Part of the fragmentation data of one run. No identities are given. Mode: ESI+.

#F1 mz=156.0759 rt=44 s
> 33 %	156.075
8–33 %	110.962, 124.998, 141.052, 143.016, 150.971
≤ 8 %	74.929, 82.027, 97.992, 111.021, 148.040, 153.007

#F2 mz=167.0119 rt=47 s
> 33 %	84.960
8–33 %	83.952, 98.021, 102.969, 103.960, 119.979, 120.083, 125.985, 128.978, 137.986, 143.994, 151.089, 161.002
≤ 8 %	107.011, 125.082, 131.029, 141.061, 146.990

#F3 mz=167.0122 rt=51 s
> 33 %	84.959
8–33 %	105.000, 110.998, 119.972, 120.969, 125.987, 128.977, 137.983, 138.993, 143.990, 151.067, 160.997, 162.008
≤ 8 %	120.083, 121.082, 129.977, 131.965, 140.070

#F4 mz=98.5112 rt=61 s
> 33 %	80.974, 87.001, 88.029, 90.945, 96.007

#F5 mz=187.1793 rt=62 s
> 33 %	187.182
8–33 %	86.095, 88.112, 137.077, 144.071, 158.017, 159.017, 162.953, 163.022, 164.119, 165.112, 170.154, 171.159, 181.040
≤ 8 %	85.064, 115.999, 120.982, 130.933

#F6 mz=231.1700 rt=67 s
> 33 %	116.071, 231.172
8–33 %	86.097, 87.101, 97.992, 110.070, 117.075, 132.101, 152.023, 156.120, 187.143, 187.159, 205.035, 209.029, 209.063, 210.009, 210.088, 218.010

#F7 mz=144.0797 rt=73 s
> 33 %	144.079
8–33 %	84.958, 115.052, 128.983
≤ 8 %	74.952, 96.968, 117.050, 122.029, 125.023, 136.931, 142.033

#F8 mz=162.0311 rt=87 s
> 33 %	91.053, 116.046, 136.935, 144.041, 145.052, 149.987, 153.055, 157.015, 162.031
8–33 %	97.006, 131.065, 137.980, 144.018

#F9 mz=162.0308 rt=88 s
> 33 %	84.993, 100.068, 107.080, 113.943, 117.961, 125.035, 131.971, 144.043, 144.092, 148.970, 151.028, 153.028, 154.946

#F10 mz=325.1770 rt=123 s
> 33 %	325.175
8–33 %	207.114
≤ 8 %	107.061, 108.043, 110.069, 116.070, 129.101, 178.115, 185.168, 191.111, 196.063, 208.115, 213.153, 249.145, 267.086, 279.101, 285.277, 303.081

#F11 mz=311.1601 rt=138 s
> 33 %	309.181, 311.159
8–33 %	84.080, 101.060, 111.055, 190.068, 193.095, 209.128, 211.107, 225.137
≤ 8 %	86.094, 107.052, 131.120, 148.068, 217.076, 249.802, 293.153, 306.799

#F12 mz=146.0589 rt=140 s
> 33 %	146.059
8–33 %	128.048
≤ 8 %	84.958, 86.083, 92.998, 95.047, 117.057, 118.068, 120.980, 124.029, 129.051, 129.139, 130.062, 130.081, 132.042, 133.055, 144.040

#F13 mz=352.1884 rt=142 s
> 33 %	86.095, 120.079, 136.076, 191.070, 193.091
8–33 %	84.079, 91.053, 119.048, 161.126, 162.090, 163.075, 176.071, 185.162, 192.078, 221.091, 295.169, 307.137, 350.171

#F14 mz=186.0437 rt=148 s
> 33 %	121.064, 149.059
8–33 %	86.095, 93.070, 103.057, 107.056, 114.983, 116.970, 121.020, 126.085, 136.039, 145.035, 150.065, 162.021, 177.038, 181.013
≤ 8 %	122.065, 181.986

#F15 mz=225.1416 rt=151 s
> 33 %	83.084, 108.078, 126.085, 127.091, 149.047, 159.967, 166.087, 168.106, 187.125, 189.109, 194.126, 214.139
8–33 %	125.025, 131.047, 136.014, 198.086, 201.078, 211.142

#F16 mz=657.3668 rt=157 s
> 33 %	657.369
≤ 8 %	84.076, 86.095, 113.068, 120.083, 136.077, 159.078, 164.070, 201.115, 214.163, 226.087, 285.112, 311.119, 460.284, 462.262, 494.251, 642.387, 654.329

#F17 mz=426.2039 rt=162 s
> 33 %	180.101
8–33 %	120.083, 121.089, 181.105, 305.184
≤ 8 %	86.099, 89.059, 138.093, 142.064, 146.096, 159.092, 192.124, 224.132, 226.089, 233.066, 253.091, 299.104, 306.189

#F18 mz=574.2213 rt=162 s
> 33 %	86.094, 215.136, 385.087, 403.096
8–33 %	120.078, 126.089, 130.060, 156.078, 171.152, 187.148, 220.109, 227.175, 247.115, 386.092, 401.079, 404.098, 431.125, 574.223

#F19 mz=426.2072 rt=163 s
> 33 %	136.078, 180.100
8–33 %	116.067, 120.083, 124.073, 126.064, 157.126, 181.113, 187.117, 197.126, 198.077, 218.096, 227.175, 292.174, 337.231, 366.192, 380.199, 424.283

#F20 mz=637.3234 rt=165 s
> 33 %	343.165, 344.172, 637.323
8–33 %	345.177
≤ 8 %	136.075, 198.112, 210.114, 211.121, 224.130, 225.136, 269.127, 270.135, 271.143, 284.153, 285.160, 469.259, 470.261, 512.240

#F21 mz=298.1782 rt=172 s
> 33 %	126.092
8–33 %	83.084, 127.093, 196.104, 197.104, 198.114, 209.119, 211.123, 213.133, 225.137, 226.149, 269.130, 285.165, 298.178
≤ 8 %	124.078, 148.078, 180.108, 212.131

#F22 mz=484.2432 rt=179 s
> 33 %	331.168, 359.159
8–33 %	83.082, 152.069, 183.093, 196.095, 197.106, 211.125, 226.112, 271.143, 299.142, 301.157, 360.166, 484.247
≤ 8 %	110.061, 199.122, 259.145, 332.170

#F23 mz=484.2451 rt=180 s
> 33 %	359.161
8–33 %	152.068, 197.108, 198.114, 199.122, 211.126, 271.144, 299.141, 331.168, 360.157
≤ 8 %	120.078, 138.093, 178.086, 184.093, 212.128, 332.170, 358.153, 456.250

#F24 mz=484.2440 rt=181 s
> 33 %	152.069, 359.161
8–33 %	126.090, 134.055, 147.044, 166.084, 178.080, 185.133, 197.107, 211.119, 239.111, 269.158, 271.142, 281.130, 313.158, 331.159, 358.151, 359.211

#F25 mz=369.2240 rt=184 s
> 33 %	369.224
8–33 %	81.070, 83.083, 131.067, 180.099, 193.091, 196.098, 197.128, 206.109, 211.143, 238.071, 243.090, 275.195, 291.137, 298.207, 308.144, 322.917, 336.091

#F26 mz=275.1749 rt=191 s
> 33 %	150.092
8–33 %	80.056, 122.096, 123.096, 137.135, 140.067, 141.066, 160.099, 184.987, 185.947, 205.051, 208.090, 213.162, 225.109, 247.940, 252.162, 253.136, 267.037

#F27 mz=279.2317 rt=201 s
> 33 %	279.234
8–33 %	81.068, 95.086, 96.088, 109.098, 123.118, 137.133, 145.102, 147.035, 152.161, 157.043, 160.079, 223.172, 237.183, 246.099, 260.180, 265.051
≤ 8 %	230.144

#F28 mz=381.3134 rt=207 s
> 33 %	363.301, 381.313
8–33 %	292.219, 347.282, 364.302
≤ 8 %	126.087, 135.072, 137.108, 151.074, 229.194, 250.099, 275.189, 276.201, 293.217, 343.099, 346.271, 364.249, 367.291

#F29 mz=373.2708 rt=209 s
> 33 %	355.264
8–33 %	219.213, 239.181, 245.160, 253.235, 356.267, 373.276
≤ 8 %	133.101, 147.135, 161.134, 209.135, 213.164, 232.091, 252.243, 254.199, 254.227, 273.185, 353.245

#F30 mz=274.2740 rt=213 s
> 33 %	274.275
8–33 %	88.077, 253.142, 256.262
≤ 8 %	77.041, 94.078, 109.060, 131.083, 147.970, 171.107, 185.045, 199.070, 211.136, 212.234, 233.023, 236.131, 238.070, 254.134

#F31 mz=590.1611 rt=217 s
> 33 %	472.135, 590.162
8–33 %	303.172, 456.104, 471.125, 531.146, 532.148, 588.163
≤ 8 %	180.105, 427.066, 440.074, 441.084, 442.084, 455.087, 457.113, 458.114, 469.111, 473.142

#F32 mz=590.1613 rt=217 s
> 33 %	472.134, 531.150, 590.161
8–33 %	442.080, 455.101, 457.108, 469.116, 471.123, 473.137, 532.155
≤ 8 %	180.101, 303.170, 427.059, 443.092, 454.084, 456.101, 470.129, 588.161

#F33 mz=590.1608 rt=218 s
> 33 %	472.133, 531.150, 590.161
8–33 %	180.100, 457.108, 470.119, 471.127, 473.138, 532.156, 588.169
≤ 8 %	441.083, 442.084, 454.093, 455.095, 456.100, 458.115, 469.127, 533.154

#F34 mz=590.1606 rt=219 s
> 33 %	471.126, 472.133, 531.146, 590.160
8–33 %	180.102, 442.078, 455.094, 456.108, 457.109, 458.113, 469.113, 470.123, 473.137, 532.154
≤ 8 %	440.066, 529.167, 588.161, 588.344

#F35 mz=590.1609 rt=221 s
> 33 %	471.125, 472.135, 531.148, 590.161
8–33 %	441.073, 442.088, 455.094, 456.105, 457.103, 458.116, 469.111, 470.121, 473.139, 529.148, 532.148
≤ 8 %	443.095, 474.143, 530.164

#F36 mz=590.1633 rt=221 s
> 33 %	471.129, 472.135, 531.148, 532.151, 590.164
8–33 %	345.185, 426.051, 440.070, 441.078, 442.082, 454.082, 455.093, 456.102, 457.107, 470.108, 470.139, 473.139, 529.149

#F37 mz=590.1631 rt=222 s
> 33 %	471.125, 472.133, 531.147, 532.146, 590.165
8–33 %	86.097, 441.083, 442.087, 443.088, 455.098, 456.089, 457.112, 470.131, 471.743, 473.137, 474.142, 533.143, 588.169

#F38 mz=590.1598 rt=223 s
> 33 %	471.126, 472.132, 531.146, 590.162
8–33 %	129.104, 443.089, 457.116, 469.115, 470.118, 473.137, 532.154, 533.144
≤ 8 %	455.093, 456.098, 473.104, 481.451, 527.787, 564.084

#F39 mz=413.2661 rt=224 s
> 33 %	413.269
8–33 %	88.038, 119.091, 271.233, 294.246, 410.758
≤ 8 %	83.082, 98.982, 109.099, 120.088, 143.052, 211.153, 252.227, 264.182, 324.682, 356.284, 393.316, 404.760

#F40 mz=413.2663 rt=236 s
> 33 %	413.269
8–33 %	411.325
≤ 8 %	111.078, 133.103, 159.046, 165.010, 199.127, 218.157, 228.073, 235.106, 239.146, 255.171, 279.213, 296.259, 303.104, 321.252, 393.249, 397.296

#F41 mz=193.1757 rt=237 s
> 33 %	170.173
8–33 %	84.081, 173.985
≤ 8 %	82.064, 97.100, 121.116, 125.057, 126.092, 135.050, 151.115, 157.980, 171.177, 175.110, 186.178, 191.110, 191.188, 193.177

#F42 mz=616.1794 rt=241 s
> 33 %	497.143, 498.149, 557.165, 616.179
8–33 %	483.121, 499.152, 558.172, 614.180
≤ 8 %	467.106, 469.113, 479.100, 481.104, 482.115, 495.130, 496.131, 496.157, 500.160, 559.172

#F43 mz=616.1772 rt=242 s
> 33 %	497.142, 498.150, 557.167, 616.179
8–33 %	466.101, 467.092, 481.105, 482.115, 483.122, 496.141, 499.153, 555.171, 558.167, 614.181
≤ 8 %	469.103, 479.094, 495.131, 567.291

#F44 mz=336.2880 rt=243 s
> 33 %	336.289
≤ 8 %	187.108, 189.112, 201.109, 201.139, 206.036, 216.053, 224.031, 236.251, 260.178, 269.149, 278.246, 279.251, 287.120, 311.057, 317.253, 319.769, 331.079

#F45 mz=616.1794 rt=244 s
> 33 %	497.139, 498.153, 499.151, 557.163, 558.162, 616.182
8–33 %	454.259, 468.097, 469.117, 480.098, 481.117, 482.113, 483.127, 485.152, 495.124, 496.142, 555.167, 614.175

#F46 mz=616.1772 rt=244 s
> 33 %	497.140, 498.144, 557.165, 616.174
8–33 %	469.102, 480.094, 481.120, 482.116, 483.125, 495.140, 558.172
≤ 8 %	255.111, 441.118, 484.123, 499.145, 556.163, 559.177, 614.179

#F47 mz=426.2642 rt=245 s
> 33 %	285.242
8–33 %	97.100, 109.100, 116.058, 146.169, 155.011, 253.167, 254.248, 257.127, 259.066, 270.236, 308.160, 309.182, 365.207, 370.951, 381.316, 389.269, 407.182

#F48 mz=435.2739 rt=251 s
> 33 %	435.273
8–33 %	215.180, 433.253, 433.273
≤ 8 %	137.058, 142.060, 161.130, 243.173, 245.139, 271.235, 285.075, 299.268, 359.240, 393.209, 397.248, 416.241, 417.304, 417.342

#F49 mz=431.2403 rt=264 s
> 33 %	431.243
≤ 8 %	111.056, 173.079, 182.110, 187.151, 191.182, 201.167, 267.120, 271.159, 313.177, 329.207, 371.216, 397.306, 410.259, 411.286, 415.332, 429.296, 429.354

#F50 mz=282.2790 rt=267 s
> 33 %	282.281
8–33 %	264.269
≤ 8 %	82.066, 92.057, 94.064, 94.082, 95.072, 97.099, 108.087, 122.097, 137.129, 199.151, 200.805, 211.196, 221.209, 248.179, 252.269, 270.124

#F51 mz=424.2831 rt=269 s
> 33 %	252.273, 270.279, 424.283
8–33 %	98.981, 108.043, 127.074, 155.013, 166.053, 203.040, 253.278, 254.143, 261.132, 275.240, 285.192, 340.103, 350.242, 354.222, 406.279

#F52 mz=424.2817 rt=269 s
> 33 %	424.284
8–33 %	252.267, 270.279, 406.276
≤ 8 %	109.102, 112.113, 123.115, 142.027, 155.006, 198.055, 201.119, 205.199, 207.211, 253.271, 271.287, 324.722, 350.244, 381.241

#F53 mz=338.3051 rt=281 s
> 33 %	320.291, 338.309
8–33 %	222.197, 303.275, 328.731
≤ 8 %	81.049, 98.066, 99.081, 123.115, 189.164, 191.996, 199.005, 209.137, 233.097, 267.135, 276.077, 322.271, 336.353

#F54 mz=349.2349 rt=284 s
> 33 %	349.237
8–33 %	107.087, 156.037, 347.257
≤ 8 %	82.064, 89.054, 110.071, 221.113, 275.241, 291.133, 298.104, 344.277, 347.174

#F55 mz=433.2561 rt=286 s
> 33 %	431.242, 433.256
8–33 %	106.050, 145.058, 146.066, 326.272, 413.225
≤ 8 %	137.059, 149.104, 163.093, 209.150, 223.122, 251.235, 266.220, 332.233, 369.325, 393.218, 397.315

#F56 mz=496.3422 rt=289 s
> 33 %	104.107, 184.073, 496.341
8–33 %	86.094, 98.985, 124.998, 165.094
≤ 8 %	95.087, 113.070, 155.013, 159.031, 166.062, 184.050, 313.270, 359.742, 454.220, 478.327, 494.357

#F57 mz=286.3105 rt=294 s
> 33 %	268.301, 286.313
8–33 %	269.306, 284.297
≤ 8 %	81.069, 111.102, 130.084, 165.091, 166.100, 180.110, 213.958, 219.138, 226.090, 243.175, 247.090, 259.140, 266.271, 268.241

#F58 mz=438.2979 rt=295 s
> 33 %	266.284, 438.299
8–33 %	284.295, 364.263, 420.288
≤ 8 %	84.080, 142.025, 155.009, 198.054, 267.288, 285.299, 395.254, 421.292

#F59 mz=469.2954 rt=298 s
> 33 %	98.984, 155.009, 327.290
8–33 %	97.096, 216.062, 229.045, 296.302, 328.291, 395.261
≤ 8 %	83.084, 112.118, 125.002, 163.155, 173.014, 261.257, 263.129, 293.199, 327.254

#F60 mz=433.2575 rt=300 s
> 33 %	433.257
8–33 %	85.065, 95.083, 107.081, 157.096, 158.079, 161.126, 175.106, 191.115, 224.155, 253.194, 255.207, 271.203, 273.187, 345.166, 415.231, 431.244, 431.317

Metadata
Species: Homo sapiens
MS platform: maXis
Material: feces
Method: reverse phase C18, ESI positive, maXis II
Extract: methanol-water (1:1)
Clinical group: liver cirrhosis
Title: twin study
Accession: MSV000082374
